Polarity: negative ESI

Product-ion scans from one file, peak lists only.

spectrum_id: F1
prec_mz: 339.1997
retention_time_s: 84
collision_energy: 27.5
m/e | Relative intensity (%)
--- | ---
69.0063 | 1
92.9958 | 1
158.9874 | 1
183.0119 | 4
339.1996 | 100
END

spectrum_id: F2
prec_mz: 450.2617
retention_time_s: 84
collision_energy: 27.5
m/e | Relative intensity (%)
--- | ---
61.9884 | 67
68.8549 | 49
146.9662 | 69
253.2168 | 100
END

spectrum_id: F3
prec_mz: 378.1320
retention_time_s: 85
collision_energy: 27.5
m/e | Relative intensity (%)
--- | ---
137.0971 | 70
181.0869 | 100
END

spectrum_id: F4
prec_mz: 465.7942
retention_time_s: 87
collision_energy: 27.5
m/e | Relative intensity (%)
--- | ---
61.9882 | 100
162.9398 | 61
END

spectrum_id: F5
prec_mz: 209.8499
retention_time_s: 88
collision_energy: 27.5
m/e | Relative intensity (%)
--- | ---
61.9883 | 100
177.8600 | 3
END

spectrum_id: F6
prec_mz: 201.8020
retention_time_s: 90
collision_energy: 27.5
m/e | Relative intensity (%)
--- | ---
61.9883 | 20
99.9257 | 11
100.9259 | 10
108.9906 | 12
116.9285 | 14
155.8870 | 40
164.8361 | 100
166.8334 | 37
201.8020 | 86
END

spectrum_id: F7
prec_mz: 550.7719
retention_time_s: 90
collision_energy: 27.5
m/e | Relative intensity (%)
--- | ---
61.9882 | 71
146.9660 | 100
END

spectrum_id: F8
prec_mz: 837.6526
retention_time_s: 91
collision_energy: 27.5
m/e | Relative intensity (%)
--- | ---
68.9383 | 100
146.9658 | 89
END

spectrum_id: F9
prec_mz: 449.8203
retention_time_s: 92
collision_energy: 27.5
m/e | Relative intensity (%)
--- | ---
61.9882 | 63
146.9660 | 100
END

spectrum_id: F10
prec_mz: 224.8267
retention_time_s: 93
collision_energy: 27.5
m/e | Relative intensity (%)
--- | ---
61.9882 | 18
178.8340 | 100
204.9902 | 13
END

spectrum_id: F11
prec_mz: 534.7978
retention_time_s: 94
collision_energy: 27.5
m/e | Relative intensity (%)
--- | ---
61.9882 | 35
68.8811 | 35
146.9660 | 100
END

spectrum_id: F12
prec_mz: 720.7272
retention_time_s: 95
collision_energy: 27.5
m/e | Relative intensity (%)
--- | ---
68.7912 | 79
98.3373 | 61
146.9662 | 100
END

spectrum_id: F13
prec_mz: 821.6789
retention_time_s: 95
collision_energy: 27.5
m/e | Relative intensity (%)
--- | ---
68.7966 | 64
146.9661 | 100
END

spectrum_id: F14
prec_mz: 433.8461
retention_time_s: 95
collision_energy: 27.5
m/e | Relative intensity (%)
--- | ---
61.9883 | 63
68.9706 | 23
146.9660 | 100
END

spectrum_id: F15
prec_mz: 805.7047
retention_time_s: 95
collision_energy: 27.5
m/e | Relative intensity (%)
--- | ---
68.8087 | 74
146.9659 | 100
END

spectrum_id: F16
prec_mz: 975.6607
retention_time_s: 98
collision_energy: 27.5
m/e | Relative intensity (%)
--- | ---
68.9139 | 100
END

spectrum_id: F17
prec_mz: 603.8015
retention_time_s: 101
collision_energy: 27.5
m/e | Relative intensity (%)
--- | ---
61.9882 | 41
98.3341 | 39
146.9659 | 100
END

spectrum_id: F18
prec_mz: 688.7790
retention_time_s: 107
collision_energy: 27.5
m/e | Relative intensity (%)
--- | ---
68.9976 | 53
146.9659 | 100
END

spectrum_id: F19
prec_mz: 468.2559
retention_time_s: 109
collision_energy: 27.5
m/e | Relative intensity (%)
--- | ---
61.9883 | 100
68.8553 | 35
END

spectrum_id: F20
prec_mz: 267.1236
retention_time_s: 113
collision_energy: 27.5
m/e | Relative intensity (%)
--- | ---
61.9883 | 25
85.0043 | 100
106.9185 | 6
113.9371 | 5
135.9186 | 4
152.9113 | 6
197.9067 | 4
198.9037 | 19
203.9195 | 9
239.1286 | 4
267.1226 | 9
END

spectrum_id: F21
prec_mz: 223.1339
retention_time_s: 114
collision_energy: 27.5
m/e | Relative intensity (%)
--- | ---
61.9883 | 32
115.9207 | 25
158.9875 | 20
223.1338 | 100
END

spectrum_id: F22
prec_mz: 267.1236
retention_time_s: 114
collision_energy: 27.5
m/e | Relative intensity (%)
--- | ---
61.9883 | 26
85.0043 | 100
106.9185 | 6
113.9368 | 5
135.9186 | 4
152.9118 | 6
198.9035 | 13
203.9200 | 6
267.1245 | 8
END

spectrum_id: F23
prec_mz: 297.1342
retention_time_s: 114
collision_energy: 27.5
m/e | Relative intensity (%)
--- | ---
269.1387 | 100
END

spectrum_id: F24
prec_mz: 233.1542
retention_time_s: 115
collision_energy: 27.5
m/e | Relative intensity (%)
--- | ---
61.9883 | 26
85.0043 | 100
164.9641 | 4
189.9594 | 5
233.1546 | 14
END

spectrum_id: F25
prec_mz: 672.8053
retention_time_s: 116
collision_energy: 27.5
m/e | Relative intensity (%)
--- | ---
98.3358 | 27
146.9660 | 100
END

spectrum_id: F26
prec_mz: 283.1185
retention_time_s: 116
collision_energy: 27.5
m/e | Relative intensity (%)
--- | ---
68.9384 | 100
END

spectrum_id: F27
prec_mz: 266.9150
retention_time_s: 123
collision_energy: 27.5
m/e | Relative intensity (%)
--- | ---
61.9883 | 20
85.0043 | 100
113.9369 | 5
197.9061 | 6
203.9192 | 7
266.9153 | 9
END

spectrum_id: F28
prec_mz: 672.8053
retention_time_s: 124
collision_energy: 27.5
m/e | Relative intensity (%)
--- | ---
61.9883 | 37
69.2130 | 28
146.9659 | 100
END

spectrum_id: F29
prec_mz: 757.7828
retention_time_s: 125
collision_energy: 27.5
m/e | Relative intensity (%)
--- | ---
98.3354 | 53
146.9660 | 100
END

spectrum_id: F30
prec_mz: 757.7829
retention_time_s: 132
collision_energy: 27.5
m/e | Relative intensity (%)
--- | ---
69.1660 | 49
98.3349 | 56
146.9656 | 100
END

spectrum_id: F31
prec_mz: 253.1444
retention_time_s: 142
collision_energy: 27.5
m/e | Relative intensity (%)
--- | ---
209.1546 | 100
253.1445 | 31
END

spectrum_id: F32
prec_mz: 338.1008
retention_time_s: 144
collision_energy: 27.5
m/e | Relative intensity (%)
--- | ---
59.0137 | 32
68.7910 | 18
68.8119 | 16
97.0659 | 15
141.0557 | 100
END

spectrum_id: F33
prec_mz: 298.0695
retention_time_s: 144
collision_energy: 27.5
m/e | Relative intensity (%)
--- | ---
68.9854 | 11
101.0244 | 100
END

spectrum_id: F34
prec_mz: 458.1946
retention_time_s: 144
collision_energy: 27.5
m/e | Relative intensity (%)
--- | ---
261.1494 | 100
END

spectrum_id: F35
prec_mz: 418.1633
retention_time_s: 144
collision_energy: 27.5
m/e | Relative intensity (%)
--- | ---
61.9883 | 68
69.0345 | 45
69.0706 | 33
146.9659 | 92
177.1284 | 73
221.1182 | 100
END

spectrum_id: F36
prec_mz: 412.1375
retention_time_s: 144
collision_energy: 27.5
m/e | Relative intensity (%)
--- | ---
181.0870 | 100
END

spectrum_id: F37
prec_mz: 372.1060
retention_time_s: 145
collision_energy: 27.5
m/e | Relative intensity (%)
--- | ---
141.0558 | 100
END

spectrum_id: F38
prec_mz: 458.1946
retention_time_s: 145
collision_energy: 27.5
m/e | Relative intensity (%)
--- | ---
152.9958 | 100
END

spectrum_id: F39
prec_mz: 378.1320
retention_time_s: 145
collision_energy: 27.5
m/e | Relative intensity (%)
--- | ---
68.8464 | 20
137.0972 | 69
163.0764 | 37
181.0870 | 100
END

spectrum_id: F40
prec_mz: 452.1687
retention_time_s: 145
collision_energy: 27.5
m/e | Relative intensity (%)
--- | ---
227.2013 | 11
255.2328 | 100
END
